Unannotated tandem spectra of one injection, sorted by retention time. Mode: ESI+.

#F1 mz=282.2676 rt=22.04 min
++++ (50-100%)	264.2223 / 265.2032
+++ (20-50%)	246.2076 / 247.1821
+ (0-5%)	109.0301 / 110.0441 / 114.0041 / 128.0316 / 137.1635 / 142.0878 / 143.0966 / 149.0673 / 150.0732 / 151.1291 / 152.0408 / 153.0901 / 156.1161 / 157.0630 / 163.0676 / 165.1032 / 166.0711 / 167.1321 / 170.1055 / 171.1774 / 177.0460 / 180.1966 / 181.1876 / 184.1131 / 185.1782 / 191.1032 / 198.2461 / 199.2068 / 222.1594 / 223.2397 / 226.1238 / 245.1841

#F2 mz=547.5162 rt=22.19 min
++++ (50-100%)	280.2503
+++ (20-50%)	268.2447
++ (5-20%)	245.2170 / 263.2292
+ (0-5%)	251.2174 / 281.1115 / 529.3981 / 530.4603

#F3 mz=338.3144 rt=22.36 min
++++ (50-100%)	93.0961 / 95.0842 / 109.1008 / 121.1016 / 128.9533 / 172.0059 / 255.7174 / 308.0226 / 321.3146
+++ (20-50%)	157.0020 / 261.1094

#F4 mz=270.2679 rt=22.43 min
++++ (50-100%)	235.2206 / 253.2380
++ (5-20%)	233.2139 / 234.2368 / 252.2266
+ (0-5%)	97.1152 / 98.1180 / 110.1410 / 115.1034 / 123.0470 / 128.0940 / 129.1010 / 136.0823 / 137.0946 / 138.1248 / 143.1088 / 149.0949 / 150.1110 / 151.1125 / 152.0684 / 153.1084 / 157.1241 / 158.1070 / 164.1038 / 165.1784 / 171.1052 / 172.1898 / 178.1701 / 179.2095 / 185.1024 / 186.1384 / 199.1508 / 200.1853 / 213.2041 / 214.2248 / 254.1941

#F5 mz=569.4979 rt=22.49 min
++++ (50-100%)	465.3055 / 483.3558 / 551.5233
+++ (20-50%)	509.1936 / 511.4391 / 552.4937 / 553.5023 / 561.1167
++ (5-20%)	185.0621 / 223.1094 / 275.1005 / 289.9840 / 291.0499 / 302.2968 / 325.2395 / 337.3725 / 339.3285 / 342.2137 / 351.2519 / 369.1147 / 375.3868 / 425.3102 / 453.3726 / 455.1907 / 466.4525 / 482.5702 / 484.2714 / 485.0866 / 488.1973 / 495.1549 / 510.2965 / 533.3489 / 534.2620 / 537.9501 / 540.4177 / 560.2356

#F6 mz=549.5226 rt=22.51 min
++++ (50-100%)	280.1544 / 281.2073 / 282.2748
+++ (20-50%)	268.2069 / 269.1922 / 270.1968 / 531.4125
++ (5-20%)	245.1498 / 246.2578 / 263.2101 / 264.1863 / 265.2546 / 429.2008 / 444.3251 / 489.2596 / 491.3511 / 532.4492
+ (0-5%)	183.9697 / 247.1818 / 307.0904 / 419.2217 / 443.1130 / 447.5273 / 462.3954 / 463.3373 / 464.1169 / 465.0741 / 475.4696 / 486.1552 / 490.2986 / 492.2399 / 503.3532 / 506.0633 / 507.1922 / 513.3879 / 541.1248

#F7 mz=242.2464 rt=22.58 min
++++ (50-100%)	224.1444 / 225.1573
+++ (20-50%)	88.0911 / 182.1997 / 183.2288 / 207.2327
++ (5-20%)	71.0733 / 102.1244 / 121.1123 / 128.0602 / 140.1136 / 143.0750 / 169.1555 / 184.2195 / 187.1399 / 189.2341 / 197.1022 / 210.1339 / 214.1783
+ (0-5%)	125.0299 / 127.1161 / 139.0551 / 144.0961 / 148.0946 / 149.1113 / 151.1320 / 155.0098 / 163.1417 / 165.1375 / 167.0939 / 172.1948 / 173.1266 / 198.2250 / 208.1827 / 212.1094 / 237.1567

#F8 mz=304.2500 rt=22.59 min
++++ (50-100%)	201.1270 / 202.1302
++ (5-20%)	173.0962 / 174.0997 / 203.1786 / 219.1366 / 220.1419 / 287.2366
+ (0-5%)	91.9794 / 109.8509 / 116.0709 / 117.9177 / 120.1090 / 173.0513 / 284.3026

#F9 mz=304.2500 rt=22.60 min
++++ (50-100%)	287.2418
+++ (20-50%)	201.0766 / 269.2285
++ (5-20%)	189.1772 / 202.0927 / 203.1848 / 286.2569
+ (0-5%)	135.0594 / 136.0278 / 137.1733 / 149.0472 / 161.0837 / 163.1111 / 173.0769 / 175.0959 / 177.1685 / 191.1025 / 208.1997 / 219.1755 / 220.2339 / 222.1794 / 234.1864 / 245.3067 / 259.2558

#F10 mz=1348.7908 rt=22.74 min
++++ (50-100%)	1313.7531
+++ (20-50%)	513.3564 / 673.4332 / 713.4915 / 873.5820 / 913.6300 / 1073.6569 / 1113.7435
++ (5-20%)	313.1955 / 401.2161 / 455.3050 / 473.2397 / 601.3712 / 655.5207 / 801.4220 / 1001.5602 / 1201.6802 / 1241.7219
+ (0-5%)	529.3216 / 855.4659 / 912.6215 / 929.5674 / 1041.6733 / 1055.7220 / 1311.8978 / 1314.6066

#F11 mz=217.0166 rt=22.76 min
++++ (50-100%)	133.1038 / 157.1306 / 173.0994 / 199.1946
+++ (20-50%)	119.0516 / 155.0464 / 175.1974 / 176.0535
++ (5-20%)	95.0300 / 111.0309 / 115.0390 / 129.0647 / 158.0755 / 161.0824 / 193.8859 / 200.2356
+ (0-5%)	107.1177 / 114.1310 / 125.1531 / 135.0876 / 136.9762 / 145.1342 / 149.1119 / 153.1044 / 159.0824 / 171.1033 / 180.1058 / 185.0385 / 186.7823

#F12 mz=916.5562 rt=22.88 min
++++ (50-100%)	581.2413
+++ (20-50%)	393.0853 / 525.1781
++ (5-20%)	337.0228 / 469.1154 / 637.3030
+ (0-5%)	109.1007 / 147.1166 / 189.1629 / 239.0462 / 245.2253 / 263.2349 / 295.1085

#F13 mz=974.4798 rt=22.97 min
++++ (50-100%)	637.3152
+++ (20-50%)	656.8370 / 659.4185
++ (5-20%)	350.4063 / 640.2764 / 654.3677 / 695.6742 / 907.6061
+ (0-5%)	267.0586 / 311.3406 / 487.2526 / 767.3685

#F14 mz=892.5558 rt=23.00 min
++++ (50-100%)	581.2411
+++ (20-50%)	525.1778 / 637.3033
++ (5-20%)	256.2628 / 393.0852
+ (0-5%)	337.0228 / 469.1172

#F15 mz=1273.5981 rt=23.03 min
++++ (50-100%)	581.2408
+++ (20-50%)	525.1752 / 637.3043
++ (5-20%)	133.0858 / 393.0830 / 469.1192
+ (0-5%)	104.9560 / 190.0102 / 206.8062 / 231.8616 / 239.8838 / 272.7338 / 299.3255 / 331.0375 / 337.0240 / 425.9876 / 446.3168 / 510.1166 / 551.7180 / 1019.8784 / 1236.5643

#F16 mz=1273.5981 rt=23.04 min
++++ (50-100%)	637.2718
+++ (20-50%)	581.2263
++ (5-20%)	525.1815
+ (0-5%)	469.0926 / 1255.8038

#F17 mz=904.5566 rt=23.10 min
++++ (50-100%)	581.2411
+++ (20-50%)	525.1781 / 637.3035
++ (5-20%)	393.0857
+ (0-5%)	268.2627 / 337.0228 / 469.1143 / 844.2679

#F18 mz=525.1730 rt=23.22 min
++++ (50-100%)	469.1177 / 525.1801
+++ (20-50%)	239.0471
++ (5-20%)	337.0244 / 413.0557 / 470.1214
+ (0-5%)	141.0701 / 159.0808 / 169.0763 / 175.0157 / 221.0366 / 227.0473 / 240.0504 / 283.1097 / 295.1099 / 313.1205 / 338.0276 / 393.0872 / 414.0591 / 471.1205

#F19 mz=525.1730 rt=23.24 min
++++ (50-100%)	469.4984
++ (5-20%)	239.7547 / 413.7202
+ (0-5%)	295.8477 / 337.7097

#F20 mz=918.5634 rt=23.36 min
++++ (50-100%)	582.2439 / 583.2463
+++ (20-50%)	526.1809 / 581.2407 / 638.3071 / 639.3100
++ (5-20%)	393.0855 / 525.1769 / 527.1843 / 637.3021
+ (0-5%)	109.1001 / 147.1169 / 161.1322 / 245.2247 / 246.2294 / 264.2384 / 280.2621 / 281.2671 / 337.0249 / 338.0243 / 394.0888 / 395.0908 / 469.1139 / 659.2972 / 831.5770

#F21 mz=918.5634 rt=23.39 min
++++ (50-100%)	638.3702 / 639.3307
+++ (20-50%)	637.3857
++ (5-20%)	280.2289 / 281.2167
+ (0-5%)	263.1981 / 264.1483 / 282.1931 / 581.3512 / 582.2672 / 583.2853

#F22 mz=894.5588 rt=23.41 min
++++ (50-100%)	638.3903 / 639.3487
+++ (20-50%)	637.3699
+ (0-5%)	256.2751 / 582.3556 / 583.2860 / 659.3336 / 660.3805

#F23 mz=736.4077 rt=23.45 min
++++ (50-100%)	736.4016
++ (5-20%)	637.3298 / 651.3732 / 718.2045 / 719.3150
+ (0-5%)	184.0420 / 184.9850 / 292.0815 / 441.4103 / 468.3076 / 476.6786 / 487.4848 / 511.5672 / 526.3977 / 573.2610 / 577.6463 / 579.6379 / 586.5659 / 595.5912 / 611.8256 / 616.7740 / 620.3634 / 623.3165 / 638.5386 / 659.2680 / 660.5581 / 662.8059 / 673.4157 / 676.5941 / 678.5938 / 681.3494 / 690.7913 / 692.3743 / 699.7158 / 705.2659 / 716.1484

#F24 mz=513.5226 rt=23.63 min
++++ (50-100%)	256.2624 / 257.2658
+++ (20-50%)	258.2694
++ (5-20%)	111.0428 / 129.0535 / 183.1007 / 201.1117 / 255.1571 / 313.2385
+ (0-5%)	90.0884 / 155.1609 / 164.9196 / 243.0223 / 314.0202 / 390.0119 / 390.7592 / 454.9727 / 507.5826

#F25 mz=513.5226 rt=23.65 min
++++ (50-100%)	256.2769 / 257.2603 / 258.2471
+ (0-5%)	313.3354 / 495.3923 / 496.4569

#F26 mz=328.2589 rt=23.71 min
++++ (50-100%)	267.2224 / 310.2653
+++ (20-50%)	228.0291 / 282.2534 / 311.1888
++ (5-20%)	251.0282 / 252.0111 / 253.0440 / 255.1910 / 268.2717 / 283.3158 / 293.2444 / 300.2193
+ (0-5%)	128.0279 / 164.0005 / 166.0731 / 184.1556 / 201.1368 / 208.2285 / 210.1346 / 213.1311 / 218.1656 / 240.2159 / 242.9750 / 248.1926 / 254.2122 / 264.9079 / 269.3337 / 270.2051 / 271.1543 / 272.2346 / 273.2069 / 284.2566 / 286.1957 / 292.1238 / 296.1674

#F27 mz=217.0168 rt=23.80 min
++++ (50-100%)	156.9517 / 199.1279
+++ (20-50%)	155.0215 / 173.1036 / 175.0152
++ (5-20%)	110.9939 / 119.0755 / 129.9463 / 133.0839 / 135.0113 / 147.0554 / 161.0904 / 175.9676 / 189.0909
+ (0-5%)	81.1014 / 89.0385 / 95.1299 / 115.0403 / 121.0652 / 128.8631 / 148.9376 / 155.8969 / 159.0878 / 181.0451 / 198.1607 / 200.0622

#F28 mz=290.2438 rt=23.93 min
++++ (50-100%)	272.2224
+++ (20-50%)	271.2663 / 273.1303
++ (5-20%)	135.1006 / 149.1725 / 159.1021 / 163.2096 / 169.1194 / 173.1295 / 175.2108 / 177.1536 / 178.0943 / 191.2146 / 192.1846 / 227.1437 / 229.2004
+ (0-5%)	121.0327 / 138.0052 / 145.0966 / 161.0615 / 166.0976 / 174.0206 / 181.0011 / 187.1351 / 189.1889 / 190.1544 / 201.0999 / 202.1579 / 206.0261 / 207.1300 / 230.1761 / 231.2626 / 234.1908 / 243.2578 / 244.1725 / 248.2092

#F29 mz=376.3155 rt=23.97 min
++++ (50-100%)	376.3176
+++ (20-50%)	375.3223
++ (5-20%)	376.2601
+ (0-5%)	376.1324 / 376.1541 / 376.1798 / 376.1991 / 376.3985 / 376.4185 / 376.4416 / 376.4634

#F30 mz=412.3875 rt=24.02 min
++++ (50-100%)	352.3015 / 394.2573 / 395.2935
+++ (20-50%)	216.9404 / 217.9553 / 301.1683
++ (5-20%)	147.9867 / 203.1175 / 218.8718 / 227.1057 / 273.0514 / 325.3472 / 326.9763 / 348.3114 / 350.2521 / 354.1911 / 366.4041 / 367.3061 / 370.3229 / 376.3819
+ (0-5%)	141.0681 / 210.1650 / 241.1686 / 282.2389 / 283.3217 / 307.1918 / 313.2570 / 334.1883 / 337.3106 / 355.1079 / 356.1295 / 368.3346 / 369.2444 / 377.2825 / 385.4222 / 396.2353

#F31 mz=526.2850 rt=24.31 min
++++ (50-100%)	465.2336 / 526.2856
+++ (20-50%)	167.9792
+ (0-5%)	104.1066 / 184.0728 / 185.9893 / 341.3042 / 470.1176 / 483.2451

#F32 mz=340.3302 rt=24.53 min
++++ (50-100%)	267.2834 / 312.3275 / 322.3413
+++ (20-50%)	280.2487 / 298.2809 / 323.2663
++ (5-20%)	97.0902 / 137.1486 / 149.0244 / 182.1679 / 186.1570 / 193.1266 / 200.0959 / 209.1913 / 213.1247 / 221.1029 / 228.1138 / 235.2437 / 239.1160 / 242.1897 / 248.1055 / 264.2278 / 266.1585 / 270.1244 / 279.2165 / 282.3369 / 283.2346 / 284.2534 / 291.3450 / 296.2563 / 297.1600 / 304.2567 / 305.2192
+ (0-5%)	165.0906 / 237.0241 / 241.0753

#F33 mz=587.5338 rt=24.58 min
++++ (50-100%)	587.5386
++ (5-20%)	527.3291 / 569.4573 / 570.4062
+ (0-5%)	201.1499 / 305.3504 / 415.3634 / 433.7883 / 441.4273 / 443.3859 / 446.1703 / 447.1573 / 453.7169 / 455.4711 / 459.1998 / 481.3773 / 483.7608 / 485.4071 / 488.5876 / 489.5253 / 499.5336 / 500.4806 / 503.0561 / 504.4377 / 505.8863 / 513.3574 / 524.2554 / 528.4933 / 529.5748 / 530.3957 / 531.4525 / 543.5558 / 544.5080 / 545.8619 / 551.5361 / 552.5264

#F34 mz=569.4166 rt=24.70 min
++++ (50-100%)	288.2332 / 569.4148
+++ (20-50%)	551.3458 / 552.4359
++ (5-20%)	208.9763 / 283.2492 / 284.3062 / 285.2504 / 311.1496 / 381.2700 / 423.3941 / 429.3921 / 439.2538 / 443.2428 / 481.3411 / 483.2905 / 495.2889 / 509.3922 / 525.2821 / 526.1870 / 533.3552 / 550.7009 / 553.4622
+ (0-5%)	286.2466 / 287.2598 / 293.3118 / 307.1734 / 325.1265 / 337.1220 / 369.3508 / 383.2014 / 437.4185 / 451.3513 / 507.2996 / 511.2354 / 512.0203

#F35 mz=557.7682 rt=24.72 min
++++ (50-100%)	539.4678 / 540.4648
+++ (20-50%)	371.4447 / 411.4020 / 417.4080 / 425.2475 / 427.3408 / 483.4237 / 497.3680 / 499.3840 / 515.3559 / 541.4901
++ (5-20%)	197.1007 / 255.1192 / 283.0180 / 285.2697 / 294.3074 / 309.1802 / 311.3077 / 312.3639 / 365.2925 / 415.6920 / 416.6512 / 418.2496 / 426.4310 / 437.2755 / 460.3312 / 469.3998 / 498.4249 / 513.4832 / 514.2789 / 521.5765 / 522.5444 / 526.8068 / 535.7678 / 549.5344

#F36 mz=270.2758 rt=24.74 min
++++ (50-100%)	252.1998 / 253.1777
+++ (20-50%)	235.2586
++ (5-20%)	109.0968 / 114.0388 / 128.1320 / 139.0471 / 154.1539 / 158.0763 / 194.0659 / 206.9679 / 210.0248 / 211.0571 / 224.0758 / 228.1754 / 261.0803
+ (0-5%)	88.0832 / 98.1148 / 111.0660 / 116.1233 / 125.9830 / 137.9929 / 144.0946 / 150.1094 / 152.1001 / 157.0636 / 169.0979 / 182.0204 / 186.2191 / 193.0968 / 196.0621 / 199.1013 / 208.1280 / 214.1755 / 233.2325 / 240.0458

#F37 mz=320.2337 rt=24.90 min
++++ (50-100%)	302.1951
+++ (20-50%)	260.1564 / 301.2513 / 303.2720
++ (5-20%)	81.0067 / 95.1115 / 123.0318 / 137.0469 / 140.0905 / 151.1684 / 152.0938 / 164.1658 / 175.0958 / 176.1505 / 179.1316 / 180.1024 / 188.0939 / 193.0306 / 204.1363 / 205.2017 / 207.1349 / 209.0038 / 210.8298 / 220.0446 / 222.1852 / 235.9559 / 262.3185 / 263.2253 / 264.1714 / 265.2800 / 274.3399 / 277.8617 / 283.1121 / 289.2083 / 292.2491 / 303.9320

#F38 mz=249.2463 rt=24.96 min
++++ (50-100%)	136.0393 / 137.0459 / 150.0416 / 151.0584 / 164.0906
+++ (20-50%)	122.0614 / 135.0048 / 149.0314 / 152.1354 / 163.1564 / 165.1565 / 166.1403 / 178.1115 / 179.1240 / 192.1180 / 193.1090
++ (5-20%)	81.0576 / 82.1078 / 94.0762 / 95.1109 / 95.9786 / 108.1314 / 109.0426 / 110.0356 / 121.0800 / 123.0395 / 124.0698 / 138.0084 / 139.0070 / 153.1078 / 167.1400 / 177.1994 / 206.2109 / 207.1711 / 220.2476 / 221.2364

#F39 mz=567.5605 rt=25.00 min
++++ (50-100%)	283.3183 / 284.2995 / 285.2989
+++ (20-50%)	282.2328 / 549.4541
++ (5-20%)	286.2370 / 426.6884 / 435.3166 / 493.3362 / 495.4903 / 507.4887 / 550.4996
+ (0-5%)	250.9104 / 253.2118 / 267.2440 / 321.3914 / 339.3076 / 353.2705 / 360.4320 / 361.3274 / 365.3245 / 379.2870 / 421.4168 / 423.5168 / 430.4073 / 437.4161 / 453.2866 / 461.4082 / 465.3971 / 467.4496 / 469.3960 / 491.5251 / 509.4758 / 522.7327 / 531.5898 / 535.4594

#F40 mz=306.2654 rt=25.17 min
++++ (50-100%)	306.2659
+ (0-5%)	165.8468 / 191.2032 / 252.7648

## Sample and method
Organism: Homo sapiens
MS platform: LTQ Orbitrap Velos
Material: Calu-3 2B4 cells
Method: lipidomics, positive mode
Treatment: mock infection
Time: 24 hours
Project: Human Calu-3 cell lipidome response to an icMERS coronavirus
